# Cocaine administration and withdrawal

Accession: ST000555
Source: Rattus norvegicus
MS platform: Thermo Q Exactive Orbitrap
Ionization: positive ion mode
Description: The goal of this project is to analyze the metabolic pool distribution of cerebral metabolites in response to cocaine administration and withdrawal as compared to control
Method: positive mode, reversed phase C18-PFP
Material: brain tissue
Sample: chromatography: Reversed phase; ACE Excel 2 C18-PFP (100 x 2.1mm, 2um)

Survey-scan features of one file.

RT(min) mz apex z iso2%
4.72 760.2 1.1e5 1 -
4.72 608.3 1.0e5 1 -
4.72 601.5 9.0e4 - -
4.72 502.7 7.6e4 - -
4.72 515.1 5.4e4 - -
4.72 509.9 5.0e4 - -
4.72 592.6 4.5e4 - -
4.72 504.2 4.0e4 - -
4.72 610.4 3.9e4 - -
4.72 747.0 3.3e4 - -
4.73 521.0 8.9e4 - -
4.73 613.7 8.5e4 - -
4.73 617.2 8.1e4 1 -
4.73 610.2 6.5e4 - -
4.73 615.9 5.4e4 - -
4.73 508.9 3.4e4 - -
4.73 772.1 3.2e4 - -
4.73 638.1 1.5e5 1 -
4.73 528.4 1.4e5 1 -
4.73 622.4 8.2e4 1 -
4.73 619.1 8.0e4 - -
4.73 517.6 7.1e4 - -
4.73 626.0 6.5e4 - -
4.73 510.4 5.5e4 - -
4.73 624.3 5.4e4 - -
4.73 522.0 5.3e4 1 -
4.73 524.7 5.3e4 - -
4.73 316.2 5.0e4 - -
4.73 606.9 4.8e4 - -
4.73 524.2 4.6e4 - -
4.73 271.0 4.0e4 - -
4.73 516.3 3.8e4 - -
4.74 527.6 1.2e5 - -
4.74 793.2 6.6e4 - -
4.74 525.5 5.4e4 - -
4.74 782.2 5.4e4 1 27
4.74 634.9 4.8e4 - -
4.74 526.4 4.1e4 - -
4.74 549.1 3.6e4 - -
4.74 523.6 3.5e4 - -
4.75 534.9 1.5e5 - -
4.75 640.1 1.1e5 - -
4.75 539.4 1.0e5 1 19
4.75 643.5 9.1e4 1 -
4.75 634.6 7.4e4 - -
4.75 633.3 7.2e4 - -
4.75 188.1 7.1e4 - -
4.75 543.8 6.9e4 - -
4.75 631.2 6.7e4 - -
4.75 536.6 6.3e4 1 -
4.75 532.8 4.9e4 - -
4.75 652.4 4.7e4 - -
4.75 545.8 3.6e4 - -
4.75 647.0 1.4e5 1 -
4.75 655.9 1.3e5 - -
4.75 260.1 6.2e4 - -
4.75 240.2 6.2e4 - -
4.75 645.5 6.2e4 - -
4.75 546.9 5.9e4 - -
4.75 636.7 5.6e4 - -
4.75 548.1 5.2e4 - -
4.75 530.8 4.5e4 - -
4.75 815.2 4.3e4 - -
4.75 533.8 4.1e4 - -
4.76 556.9 1.5e5 - -
4.76 664.7 1.5e5 1 -
4.76 550.5 1.1e5 1 23
4.76 557.7 1.1e5 1 -
4.76 244.2 1.1e5 - -
4.76 654.2 6.5e4 - -
4.76 657.5 6.2e4 - -
4.76 268.2 6.1e4 - -
4.76 661.3 5.7e4 - -
4.76 554.2 5.6e4 - -
4.76 547.6 4.9e4 - -
4.76 561.2 4.7e4 - -
4.76 556.0 3.2e4 - -
4.76 545.3 3.2e4 - -
4.77 564.2 1.3e5 - -
4.77 673.5 1.0e5 - -
4.77 395.4 9.4e4 - -
4.77 565.0 7.8e4 - -
4.77 379.2 6.8e4 - -
4.77 272.1 4.9e4 - -
4.77 669.9 4.0e4 1 -
4.77 675.5 3.9e4 - -
4.77 659.8 3.8e4 - -
4.77 578.9 1.3e5 - -
4.77 572.5 9.8e4 - -
4.77 571.6 8.7e4 - -
4.77 682.3 8.2e4 - -
4.77 579.6 6.9e4 - -
4.77 684.1 5.4e4 - -
4.77 584.4 4.7e4 1 -
4.77 566.3 4.1e4 - -
4.77 555.3 4.1e4 - -
4.77 687.7 3.5e4 - -
4.78 586.3 8.4e4 1 -
4.78 426.0 4.7e4 1 -
4.78 576.2 4.6e4 - -
